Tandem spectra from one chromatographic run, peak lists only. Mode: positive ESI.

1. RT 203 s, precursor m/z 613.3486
idx,Peak m/z,Rel. Int.
1,613.343,100
2,413.261,15
3,283.044,7
4,254.071,7
5,120.079,7
6,171.043,7

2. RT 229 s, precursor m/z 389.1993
idx,Peak m/z,Rel. Int.
1,149.023,100
2,167.035,13
3,240.114,11
4,169.103,10
5,155.029,9
6,163.148,9
7,123.068,8
8,181.073,8
9,354.079,8
10,150.027,6
11,303.161,5

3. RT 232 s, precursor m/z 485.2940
idx,Peak m/z,Rel. Int.
1,413.270,100
2,466.318,95
3,470.293,59
4,467.311,59
5,279.160,53
6,483.274,47
7,133.075,42
8,194.137,40
9,292.160,38
10,448.311,38
11,483.244,38
12,309.275,34
13,431.201,33
14,412.280,31

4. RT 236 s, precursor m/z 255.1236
idx,Peak m/z,Rel. Int.
1,255.120,100
2,213.071,19
3,179.105,11
4,253.171,9
5,119.084,8
6,103.056,8
7,182.058,8
8,176.163,8
9,109.066,8
10,109.106,8
11,201.166,7
12,209.159,7
13,105.066,7
14,235.143,7

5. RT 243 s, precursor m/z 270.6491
idx,Peak m/z,Rel. Int.
1,262.142,100
2,253.139,86
3,175.109,32
4,269.133,31
5,214.124,31
6,235.131,29
7,207.102,28
8,223.151,27
9,251.197,25
10,139.034,24
11,135.090,20
12,195.128,20

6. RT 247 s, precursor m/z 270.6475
idx,Peak m/z,Rel. Int.
1,262.141,100
2,269.136,92
3,253.137,68
4,231.139,55
5,244.131,49
6,251.203,45
7,113.986,40
8,153.087,35
9,105.066,32
10,252.212,32
11,268.706,28
12,159.087,27
13,206.122,26
14,215.117,26

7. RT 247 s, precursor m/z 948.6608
idx,Peak m/z,Rel. Int.
1,488.297,100
2,412.285,32
3,430.302,30
4,431.294,29
5,466.319,26
6,489.304,19
7,931.627,17
8,467.317,14
9,933.610,13
10,448.307,13
11,413.291,11
12,504.260,11
13,505.262,11
14,337.250,10

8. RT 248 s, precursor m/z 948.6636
idx,Peak m/z,Rel. Int.
1,488.299,100
2,430.292,26
3,412.285,25
4,413.288,19
5,489.300,18
6,931.620,17
7,448.305,12
8,466.322,12
9,504.266,12
10,948.666,10
11,431.299,9
12,483.345,9
13,932.647,8
14,522.298,5

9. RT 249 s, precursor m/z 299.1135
idx,Peak m/z,Rel. Int.
1,299.110,100
2,123.039,10
3,103.055,9
4,257.244,9
5,220.113,8
6,279.139,7
7,176.945,7
8,215.120,7
9,155.081,7
10,139.081,7
11,177.067,7
12,233.114,7
13,297.169,6
14,286.049,6

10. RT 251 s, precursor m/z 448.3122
idx,Peak m/z,Rel. Int.
1,412.283,100
2,430.294,31
3,413.286,28
4,337.252,25
5,338.255,16
6,319.243,12
7,171.118,10
8,199.148,9
9,209.132,8
10,414.286,7
11,213.167,7
12,243.170,7
13,279.212,7
14,198.118,6

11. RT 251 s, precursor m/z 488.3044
idx,Peak m/z,Rel. Int.
1,488.298,100
2,412.285,10
3,413.273,9
4,470.288,6
5,430.296,5
6,486.251,5
7,448.303,4
8,485.286,4
9,337.251,3
10,485.794,3
11,319.242,3
12,431.299,3
13,227.178,2
14,471.292,2

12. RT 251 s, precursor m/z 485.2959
idx,Peak m/z,Rel. Int.
1,412.283,100
2,485.289,85
3,466.319,73
4,430.296,52
5,337.254,45
6,413.282,29
7,470.287,27
8,448.305,25
9,319.242,24
10,227.144,22
11,431.298,22
12,338.254,20
13,467.319,16
14,199.150,14

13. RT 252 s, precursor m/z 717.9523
idx,Peak m/z,Rel. Int.
1,504.263,100
2,412.285,63
3,337.252,35
4,717.945,31
5,466.315,29
6,430.296,26
7,505.272,23
8,413.286,18
9,448.306,18
10,467.316,14
11,431.302,12
12,522.273,12
13,488.301,9
14,414.289,9

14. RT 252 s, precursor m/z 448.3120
idx,Peak m/z,Rel. Int.
1,412.283,100
2,413.287,33
3,337.250,27
4,430.294,17
5,119.086,14
6,185.132,13
7,201.160,13
8,338.252,11
9,158.079,11
10,209.133,10
11,129.066,10
12,197.134,10
13,215.141,10
14,320.240,10

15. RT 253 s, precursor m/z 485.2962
idx,Peak m/z,Rel. Int.
1,466.314,100
2,412.283,85
3,413.281,57
4,430.299,41
5,470.287,38
6,448.305,36
7,209.134,29
8,319.239,25
9,337.252,24
10,338.253,23
11,467.320,20
12,431.302,18
13,227.141,18
14,483.274,17

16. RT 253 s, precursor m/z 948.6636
idx,Peak m/z,Rel. Int.
1,488.299,100
2,430.295,30
3,489.304,29
4,412.283,27
5,931.622,22
6,466.313,22
7,448.308,18
8,932.614,16
9,504.262,16
10,483.341,15
11,933.625,12
12,522.274,12
13,948.668,10
14,413.285,9

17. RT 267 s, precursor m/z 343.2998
idx,Peak m/z,Rel. Int.
1,240.231,100
2,241.236,21
3,341.158,15
4,183.179,11
5,248.099,10
6,343.299,10
7,209.176,8
8,245.120,7
9,322.176,7
10,97.095,7
11,218.100,7
12,283.162,7
13,111.076,7
14,170.058,7

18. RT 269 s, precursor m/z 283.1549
idx,Peak m/z,Rel. Int.
1,283.154,100
2,155.103,12
3,241.107,12
4,95.055,10
5,183.174,10
6,240.234,9
7,213.203,9
8,265.182,9
9,215.176,8
10,214.165,8
11,235.138,8
12,143.131,7
13,113.095,7
14,93.082,7

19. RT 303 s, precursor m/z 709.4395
idx,Peak m/z,Rel. Int.
1,437.194,100
2,709.438,31
3,438.197,27
4,439.197,11
5,438.263,6
6,338.151,5
7,319.071,5
8,291.193,3

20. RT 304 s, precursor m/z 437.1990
idx,Peak m/z,Rel. Int.
1,437.194,100
2,185.156,7
3,309.175,7
4,435.244,5
5,310.136,5
6,354.178,5
7,291.170,5
8,350.242,4
9,237.163,4
10,313.178,4
11,335.156,4

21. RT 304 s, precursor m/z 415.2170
idx,Peak m/z,Rel. Int.
1,119.086,100
2,413.267,34
3,135.081,21
4,115.053,11
5,413.342,10
6,280.137,8
7,413.072,8
8,147.064,8
9,312.115,7
10,120.091,7
11,146.036,7
12,195.028,7
13,353.162,7
14,106.018,7

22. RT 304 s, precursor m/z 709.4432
idx,Peak m/z,Rel. Int.
1,437.193,100
2,438.200,33
3,290.212,7
4,185.155,6
5,439.199,5
6,707.386,5
7,290.053,5
8,441.324,4
9,555.309,4
10,360.681,4
11,396.963,4
12,291.166,4
13,385.185,4
14,321.201,4

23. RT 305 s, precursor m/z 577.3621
idx,Peak m/z,Rel. Int.
1,577.356,100
2,309.172,18
3,291.163,11
4,293.210,11
5,327.191,7
6,310.179,7
7,177.061,7
8,254.036,6
9,366.106,6
10,307.196,5
11,294.196,5
12,420.211,5
13,561.376,4

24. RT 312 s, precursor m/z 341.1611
idx,Peak m/z,Rel. Int.
1,341.158,100
2,285.093,9
3,200.109,9
4,307.675,8
5,119.092,8
6,133.105,8
7,230.081,8
8,155.075,7
9,229.074,6
10,293.194,6
11,339.240,6
12,161.098,6
13,174.102,6
14,247.088,5

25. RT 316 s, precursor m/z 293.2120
idx,Peak m/z,Rel. Int.
1,293.208,100
2,291.194,75
3,291.159,27
4,275.206,16
5,147.117,10
6,127.011,8
7,253.109,7
8,249.109,6
9,277.186,6

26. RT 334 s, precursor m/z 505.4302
idx,Peak m/z,Rel. Int.
1,505.424,100
2,293.246,16
3,291.189,15
4,207.213,13
5,335.301,12
6,121.099,11
7,269.198,10
8,95.054,9
9,95.090,9
10,163.143,8
11,175.090,8
12,147.114,8
13,151.012,8
14,178.138,8

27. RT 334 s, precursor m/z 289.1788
idx,Peak m/z,Rel. Int.
1,117.067,100
2,245.115,79
3,289.175,70
4,205.100,56
5,91.056,55
6,183.136,54
7,253.217,54
8,237.171,47
9,127.072,44
10,235.214,43
11,155.102,41
12,247.124,41
13,252.212,36

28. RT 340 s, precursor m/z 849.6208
idx,Peak m/z,Rel. Int.
1,579.394,100
2,309.174,83
3,327.184,49
4,291.164,39
5,577.378,38
6,325.169,30
7,580.396,28
8,578.377,21
9,343.180,20
10,313.172,16
11,345.191,16
12,581.364,14
13,307.158,13
14,315.192,13

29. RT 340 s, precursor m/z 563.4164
idx,Peak m/z,Rel. Int.
1,293.209,100
2,291.193,37
3,294.212,22
4,292.198,13
5,545.396,3

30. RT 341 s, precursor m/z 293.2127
idx,Peak m/z,Rel. Int.
1,293.209,100
2,291.194,27
3,275.196,6
4,276.205,3
5,251.069,2
6,228.098,2
7,279.123,2
8,213.045,2
9,169.090,2
10,288.358,2
11,277.173,2
12,154.997,2
13,155.111,1
14,235.208,1

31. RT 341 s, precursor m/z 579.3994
idx,Peak m/z,Rel. Int.
1,309.174,100
2,309.203,78
3,293.207,51
4,579.393,44
5,291.164,38
6,327.182,35
7,294.211,27
8,310.177,26
9,561.385,26
10,207.097,22
11,313.171,20
12,325.166,16
13,544.374,14
14,562.390,12

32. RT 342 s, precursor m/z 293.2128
idx,Peak m/z,Rel. Int.
1,293.209,100
2,291.193,26
3,275.198,9
4,163.980,2
5,276.204,2
6,227.098,1
7,209.088,1
8,145.101,1
9,137.055,1
10,265.206,1
11,121.101,1
12,235.204,1
13,237.091,1
14,291.161,1

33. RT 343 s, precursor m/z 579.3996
idx,Peak m/z,Rel. Int.
1,309.174,100
2,291.164,54
3,293.209,53
4,327.183,46
5,291.192,32
6,325.166,22
7,310.175,20
8,561.382,19
9,562.385,15
10,207.100,14
11,326.166,13
12,343.181,13
13,543.366,11
14,328.187,11

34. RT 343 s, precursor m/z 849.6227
idx,Peak m/z,Rel. Int.
1,579.392,100
2,309.174,98
3,327.184,51
4,580.396,32
5,291.164,31
6,577.376,28
7,345.192,27
8,343.176,18
9,328.188,13
10,325.169,13
11,310.177,12
12,578.380,10
13,581.394,10
14,307.158,9

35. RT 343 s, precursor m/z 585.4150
idx,Peak m/z,Rel. Int.
1,315.189,100
2,316.192,40
3,313.172,32
4,293.210,19
5,317.177,16
6,315.120,15
7,291.194,13
8,275.194,11
9,291.162,11
10,309.176,11
11,317.136,10
12,449.707,9
13,262.116,9
14,285.162,9

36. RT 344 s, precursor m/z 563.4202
idx,Peak m/z,Rel. Int.
1,291.193,100
2,293.208,89
3,294.214,33
4,292.196,27
5,275.200,9
6,545.403,7
7,162.088,6
8,179.086,6
9,560.373,6
10,204.110,5
11,237.113,5
12,335.192,5
13,291.104,5
14,309.193,5

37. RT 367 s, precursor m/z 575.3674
idx,Peak m/z,Rel. Int.
1,291.194,100
2,575.370,15
3,292.195,15
4,325.172,12
5,309.198,11
6,307.154,9
7,343.179,8
8,463.292,6
9,212.152,5
10,120.968,5
11,293.201,5
12,327.205,4
13,309.165,4
14,307.221,4

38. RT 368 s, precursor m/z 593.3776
idx,Peak m/z,Rel. Int.
1,309.202,100
2,325.168,59
3,307.158,38
4,343.179,33
5,149.092,29
6,344.180,28
7,310.209,27
8,291.194,21
9,207.096,15
10,166.096,13
11,480.273,13
12,575.360,13
13,323.129,12
14,479.268,12

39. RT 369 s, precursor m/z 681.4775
idx,Peak m/z,Rel. Int.
1,291.194,100
2,413.266,58
3,414.270,13
4,292.195,12
5,307.146,10
6,301.145,10
7,414.233,9
8,325.165,8
9,115.087,8
10,415.270,7
11,98.895,6
12,213.077,6
13,407.240,6
14,190.006,6

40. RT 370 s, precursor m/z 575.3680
idx,Peak m/z,Rel. Int.
1,291.194,100
2,292.197,17
3,575.360,13
4,325.170,11
5,309.205,11
6,343.181,8
7,326.172,6
8,307.163,5
9,293.200,4
10,344.183,4
11,308.177,4
12,327.201,3
13,149.096,3

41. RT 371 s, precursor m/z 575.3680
idx,Peak m/z,Rel. Int.
1,291.193,100
2,575.361,30
3,325.168,30
4,307.156,25
5,343.180,21
6,292.195,19
7,309.202,15
8,326.173,9
9,308.160,7
10,309.169,7
11,305.208,6
12,344.183,6
13,413.238,5
14,310.201,5

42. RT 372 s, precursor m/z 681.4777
idx,Peak m/z,Rel. Int.
1,291.194,100
2,413.266,58
3,414.265,24
4,292.197,12
5,189.021,11
6,415.273,9
7,415.350,9
8,416.268,8
9,325.171,8
10,413.226,8
11,280.127,6
12,411.199,6
13,302.146,5
14,299.008,5

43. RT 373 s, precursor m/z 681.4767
idx,Peak m/z,Rel. Int.
1,291.192,100
2,413.266,47
3,292.196,26
4,414.274,19
5,301.134,9
6,335.231,7
7,292.284,7
8,259.123,7
9,171.003,6
10,411.238,6
11,415.199,5
12,207.099,4

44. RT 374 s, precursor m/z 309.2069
idx,Peak m/z,Rel. Int.
1,207.099,100
2,309.204,26
3,307.160,13
4,208.105,13
5,229.072,12
6,268.227,11
7,95.085,10
8,149.095,9
9,111.080,9
10,137.026,8
11,251.194,7
12,307.220,7
13,291.191,7
14,213.086,7

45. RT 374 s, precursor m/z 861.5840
idx,Peak m/z,Rel. Int.
1,575.361,100
2,576.364,32
3,343.178,28
4,325.167,24
5,313.173,9
6,329.160,8
7,593.374,7
8,309.189,6
9,307.159,5
10,581.372,5
11,586.796,5
12,597.341,5
13,619.365,5
14,579.359,5

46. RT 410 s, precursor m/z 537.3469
idx,Peak m/z,Rel. Int.
1,537.341,100
2,199.103,9
3,535.718,7
4,293.214,6
5,397.261,6
6,534.351,4

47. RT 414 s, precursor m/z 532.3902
idx,Peak m/z,Rel. Int.
1,532.385,100
2,515.356,60
3,233.188,46
4,121.064,42
5,277.217,39
6,516.357,36
7,403.225,25
8,147.082,23
9,133.085,22
10,165.087,17
11,234.190,16
12,135.118,15
13,166.098,15
14,221.134,14

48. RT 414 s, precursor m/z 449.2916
idx,Peak m/z,Rel. Int.
1,449.286,100
2,446.382,11
3,337.163,9
4,447.392,7
5,435.764,5
6,378.198,5
7,139.070,5
8,201.084,5
9,94.107,5
10,186.084,4

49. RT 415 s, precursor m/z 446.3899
idx,Peak m/z,Rel. Int.
1,427.312,100
2,215.087,74
3,428.309,48
4,316.182,47
5,315.180,47
6,391.954,41
7,418.705,41
8,336.274,39
9,186.091,39
10,121.062,31
11,227.187,30
12,209.121,28

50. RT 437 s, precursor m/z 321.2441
idx,Peak m/z,Rel. Int.
1,321.240,100
2,319.224,31
3,303.225,8
4,296.171,8
5,288.250,8
6,304.189,7
7,213.042,7
8,223.127,7
9,117.077,7
10,223.159,5

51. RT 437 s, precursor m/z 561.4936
idx,Peak m/z,Rel. Int.
1,561.488,100
2,109.097,11
3,559.365,9
4,559.319,9
5,171.121,9
6,195.135,8
7,211.061,8
8,266.065,8
9,299.246,8
10,321.264,8
11,543.466,8
12,95.091,7
13,107.085,6

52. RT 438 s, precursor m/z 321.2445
idx,Peak m/z,Rel. Int.
1,319.223,100
2,303.228,48
3,119.083,32
4,105.066,31
5,247.101,31
6,301.214,28
7,161.072,24
8,189.020,23
9,200.122,21
10,121.065,20
11,247.149,19
12,255.125,19
13,107.085,19
14,277.091,18

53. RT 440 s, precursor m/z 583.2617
idx,Peak m/z,Rel. Int.
1,583.254,100
2,539.265,66
3,540.270,31
4,503.243,22
5,496.274,16
6,451.216,14
7,495.269,14
8,477.275,13
9,541.277,13
10,565.235,12
11,301.146,12
12,478.260,11
13,510.221,9
14,538.248,9

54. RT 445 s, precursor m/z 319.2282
idx,Peak m/z,Rel. Int.
1,319.226,100
2,141.044,8
3,219.126,8
4,281.177,8
5,181.117,8
6,302.914,8
7,302.229,8
8,109.101,7
9,317.214,7
10,275.136,7

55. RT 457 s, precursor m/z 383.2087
idx,Peak m/z,Rel. Int.
1,383.204,100
2,341.221,11
3,231.095,7
4,327.146,7
5,187.029,7
6,303.191,7
7,109.104,7
8,282.275,7
9,371.208,7
10,129.100,6
11,305.210,6
12,353.214,6
13,281.135,6
14,235.128,6

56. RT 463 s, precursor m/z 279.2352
idx,Peak m/z,Rel. Int.
1,149.023,100
2,279.232,29
3,107.085,12
4,263.235,12
5,277.142,11
6,261.219,11
7,275.117,10
8,134.100,10
9,200.033,9
10,153.123,9
11,163.148,9
12,171.975,9
13,171.134,9
14,141.072,8

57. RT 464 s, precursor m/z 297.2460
idx,Peak m/z,Rel. Int.
1,279.231,100
2,183.138,21
3,251.237,12
4,280.234,8
5,261.222,8
6,181.153,7
7,195.140,6
8,187.147,6
9,93.071,5
10,167.142,5
11,209.158,5
12,137.137,5
13,147.121,5
14,121.100,5

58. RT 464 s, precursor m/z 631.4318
idx,Peak m/z,Rel. Int.
1,319.223,100
2,617.426,21
3,320.228,21
4,235.128,12
5,371.206,9
6,247.212,9
7,337.234,7
8,372.215,7
9,335.200,7
10,275.198,6
11,387.188,6
12,202.149,5
13,261.221,5
14,335.293,5

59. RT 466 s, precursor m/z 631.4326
idx,Peak m/z,Rel. Int.
1,319.224,100
2,631.426,32
3,353.197,29
4,371.208,24
5,617.413,17
6,247.204,17
7,335.189,11
8,321.246,11
9,320.229,10
10,628.399,10
11,332.228,9
12,618.426,8
13,267.139,8
14,274.108,8

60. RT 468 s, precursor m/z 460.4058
idx,Peak m/z,Rel. Int.
1,460.401,100
2,441.315,68
3,315.177,26
4,209.125,22
5,107.083,19
6,186.086,17
7,243.124,17
8,337.165,16
9,316.712,15
10,105.070,14
11,268.129,13
12,183.103,13
13,457.289,13
14,433.202,13

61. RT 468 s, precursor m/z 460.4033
idx,Peak m/z,Rel. Int.
1,460.400,100
2,441.320,25
3,353.192,20
4,315.180,19
5,156.076,18
6,377.189,16
7,415.176,16
8,211.125,16
9,139.039,16
10,95.083,15
11,397.161,15
12,457.311,15
13,316.194,15
14,442.327,14

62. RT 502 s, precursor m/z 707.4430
idx,Peak m/z,Rel. Int.
1,425.213,100
2,426.218,22
3,305.213,20
4,365.195,11
5,427.219,9
6,707.440,6
7,315.161,5
8,333.138,4
9,683.912,4
10,369.177,4
11,366.203,3
12,307.151,3
13,413.260,3
14,309.123,3

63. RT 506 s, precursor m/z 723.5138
idx,Peak m/z,Rel. Int.
1,425.216,100
2,426.215,25
3,365.195,11
4,561.446,9
5,281.138,7
6,413.276,7
7,323.169,6
8,136.116,5
9,366.189,5
10,143.083,5
11,427.223,5
12,425.932,4
13,383.184,3
14,425.286,3

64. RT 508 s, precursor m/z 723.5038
idx,Peak m/z,Rel. Int.
1,425.216,100
2,426.217,22
3,365.191,21
4,561.449,16
5,427.218,7
6,319.188,7
7,544.239,6
8,690.220,6
9,723.497,6
10,321.131,6
11,263.170,6
12,311.152,6
13,721.409,5
14,335.232,5

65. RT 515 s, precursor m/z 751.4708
idx,Peak m/z,Rel. Int.
1,425.213,100
2,349.234,36
3,426.218,21
4,365.193,18
5,350.244,12
6,351.178,10
7,531.239,9
8,190.096,9
9,318.120,8
10,290.043,8
11,607.774,7
12,282.132,7
13,353.187,7
14,321.247,6

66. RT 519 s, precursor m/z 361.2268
idx,Peak m/z,Rel. Int.
1,185.080,100
2,129.019,46
3,259.158,20
4,130.021,17
5,139.002,15
6,186.087,15
7,157.012,14
8,203.090,9
9,129.853,7
10,187.086,7
11,227.105,7
12,259.060,6
13,111.006,6
14,126.089,6

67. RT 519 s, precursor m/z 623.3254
idx,Peak m/z,Rel. Int.
1,422.207,100
2,422.708,52
3,423.207,11
4,296.100,7
5,268.069,7
6,324.133,5
7,352.164,4
8,459.191,4
9,423.710,4
10,345.137,4

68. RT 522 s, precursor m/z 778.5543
idx,Peak m/z,Rel. Int.
1,425.216,100
2,376.316,36
3,426.217,25
4,375.250,18
5,377.219,16
6,377.320,14
7,365.193,11
8,427.224,10
9,298.995,8
10,511.296,7
11,378.224,7
12,561.458,7
13,377.265,7
14,509.269,6

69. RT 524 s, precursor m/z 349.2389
idx,Peak m/z,Rel. Int.
1,179.992,100
2,349.236,71
3,136.019,18
4,347.257,18
5,180.996,13
6,116.047,12
7,346.976,9
8,131.089,9
9,142.121,8
10,268.266,7
11,347.123,6
12,303.230,6
13,121.099,6
14,347.190,6

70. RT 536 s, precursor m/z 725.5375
idx,Peak m/z,Rel. Int.
1,413.264,100
2,335.255,96
3,336.261,27
4,414.270,20
5,301.139,19
6,497.279,10
7,415.279,10
8,323.842,8
9,319.217,8
10,417.255,8
11,223.144,8
12,53.079,7
13,329.042,7
14,336.125,7

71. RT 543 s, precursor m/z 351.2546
idx,Peak m/z,Rel. Int.
1,351.252,100
2,249.148,32
3,335.295,31
4,303.181,18
5,149.093,14
6,211.027,13
7,208.143,12
8,277.181,12
9,107.084,11
10,93.074,10
11,349.270,10
12,285.175,9
13,331.263,9
14,251.156,9

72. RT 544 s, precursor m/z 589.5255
idx,Peak m/z,Rel. Int.
1,589.519,100
2,335.256,11
3,505.420,10
4,123.116,8
5,235.208,8
6,529.467,7
7,277.214,7
8,487.414,7
9,547.471,6
10,109.102,6
11,469.404,6
12,201.167,6
13,335.296,6
14,181.119,6

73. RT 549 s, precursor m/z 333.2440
idx,Peak m/z,Rel. Int.
1,333.242,100
2,331.224,16
3,275.202,7
4,240.265,7
5,255.175,5
6,266.010,5
7,236.208,5
8,291.190,4

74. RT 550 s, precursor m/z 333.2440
idx,Peak m/z,Rel. Int.
1,333.240,100
2,224.130,5
3,123.117,5
4,331.224,4
5,291.190,3
6,311.191,3
7,107.088,2
8,217.071,2
9,241.905,2
10,149.131,2
11,279.689,2
12,233.059,2
13,239.238,2
14,293.182,2

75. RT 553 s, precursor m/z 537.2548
idx,Peak m/z,Rel. Int.
1,537.250,100
2,509.251,22
3,535.231,21
4,510.258,10
5,407.182,9
6,481.250,9
7,535.344,8
8,449.194,8
9,421.203,7
10,333.237,7
11,482.264,7
12,465.263,6
13,436.226,6
14,535.406,6

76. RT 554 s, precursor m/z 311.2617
idx,Peak m/z,Rel. Int.
1,251.201,100
2,155.107,43
3,223.207,22
4,269.210,14
5,252.205,14
6,233.189,13
7,135.080,7
8,156.112,7
9,215.176,6
10,224.203,6
11,153.087,6
12,205.193,6
13,177.125,5
14,113.099,5

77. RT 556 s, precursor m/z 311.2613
idx,Peak m/z,Rel. Int.
1,251.201,100
2,155.106,57
3,223.206,27
4,252.206,17
5,269.211,15
6,205.195,13
7,121.100,8
8,167.106,8
9,125.096,8
10,113.094,7
11,233.188,7
12,135.119,6
13,215.181,6
14,156.110,6

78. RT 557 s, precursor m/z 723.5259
idx,Peak m/z,Rel. Int.
1,333.239,100
2,334.244,23
3,335.254,12
4,233.111,10
5,413.268,9
6,456.260,8
7,395.274,8
8,273.146,8
9,301.140,7
10,417.356,7
11,413.218,7
12,290.179,7
13,394.238,7
14,356.726,6

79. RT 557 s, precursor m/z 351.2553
idx,Peak m/z,Rel. Int.
1,351.250,100
2,249.146,97
3,149.093,25
4,208.143,21
5,333.241,20
6,250.150,19
7,237.145,12
8,263.162,12
9,124.050,10
10,209.148,10
11,233.186,8
12,334.249,8
13,277.174,8
14,310.276,6

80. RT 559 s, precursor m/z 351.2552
idx,Peak m/z,Rel. Int.
1,249.146,100
2,250.149,15
3,333.237,12
4,208.143,6
5,221.115,5
6,334.246,4
7,311.157,4
8,170.993,4
9,251.154,3
10,268.225,3

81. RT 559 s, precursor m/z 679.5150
idx,Peak m/z,Rel. Int.
1,351.251,100
2,249.146,57
3,352.254,20
4,250.149,17
5,333.240,9
6,353.259,7
7,334.247,4
8,251.144,3
9,372.303,3
10,369.179,3
11,221.113,3

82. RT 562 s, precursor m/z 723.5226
idx,Peak m/z,Rel. Int.
1,333.241,100
2,334.242,33
3,413.267,11
4,416.275,7
5,335.251,7
6,721.498,7
7,411.252,6
8,170.088,6
9,488.307,6
10,253.140,6
11,409.193,6
12,377.255,5
13,549.406,5
14,414.271,4

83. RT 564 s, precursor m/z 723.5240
idx,Peak m/z,Rel. Int.
1,333.240,100
2,334.243,22
3,413.272,15
4,291.196,11
5,343.180,6
6,335.241,5
7,721.462,5
8,721.536,5
9,565.313,5
10,189.023,4
11,156.078,4
12,409.254,4
13,415.291,4
14,357.182,3

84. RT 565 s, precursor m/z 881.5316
idx,Peak m/z,Rel. Int.
1,881.523,100
2,696.413,17
3,809.504,10
4,538.301,10
5,459.217,9
6,495.254,9
7,879.547,8
8,561.454,7
9,470.259,7
10,384.208,6
11,607.228,6

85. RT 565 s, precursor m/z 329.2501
idx,Peak m/z,Rel. Int.
1,251.200,100
2,311.257,45
3,269.211,30
4,291.192,24
5,329.247,23
6,252.204,22
7,131.088,17
8,187.108,17
9,327.231,17
10,205.194,16
11,125.096,16
12,189.165,14
13,107.089,13
14,187.152,11

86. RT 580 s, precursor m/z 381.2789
idx,Peak m/z,Rel. Int.
1,381.277,100
2,379.280,19
3,299.146,11
4,243.103,8
5,131.091,8
6,159.119,6
7,367.337,6
8,142.158,5

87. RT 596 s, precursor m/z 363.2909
idx,Peak m/z,Rel. Int.
1,363.286,100
2,153.056,7
3,265.107,5

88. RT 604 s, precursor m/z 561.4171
idx,Peak m/z,Rel. Int.
1,561.412,100
2,291.193,31
3,559.385,14
4,293.211,11
5,292.186,8
6,309.201,8
7,493.256,7
8,219.100,7
9,111.120,6
10,294.203,6
11,266.151,5
12,513.372,5
13,333.267,5
14,121.059,4

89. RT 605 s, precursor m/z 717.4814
idx,Peak m/z,Rel. Int.
1,363.287,100
2,379.285,77
3,717.473,41
4,380.288,29
5,277.178,28
6,364.289,13
7,184.076,9
8,715.451,8
9,715.527,7
10,713.613,7
11,278.185,7
12,714.506,7
13,265.177,7
14,373.275,6

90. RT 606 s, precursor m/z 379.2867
idx,Peak m/z,Rel. Int.
1,379.281,100
2,277.177,61
3,236.172,29
4,278.183,9
5,276.167,9
6,149.096,9
7,377.176,9
8,207.130,8
9,361.277,8
10,313.201,8
11,331.218,7
12,208.130,7
13,276.202,6
14,223.138,6

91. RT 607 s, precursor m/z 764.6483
idx,Peak m/z,Rel. Int.
1,764.642,100
2,500.399,47
3,761.511,20
4,236.150,19
5,408.310,17
6,501.401,17
7,502.398,13
8,337.172,13
9,379.279,13
10,221.174,12
11,413.270,12
12,237.151,10
13,762.642,10
14,482.385,9

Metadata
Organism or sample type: Cyanobacteria
Acquired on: maXis
Preparation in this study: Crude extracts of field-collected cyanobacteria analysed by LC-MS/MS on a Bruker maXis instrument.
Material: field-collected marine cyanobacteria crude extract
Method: maXis LC-MS/MS
Data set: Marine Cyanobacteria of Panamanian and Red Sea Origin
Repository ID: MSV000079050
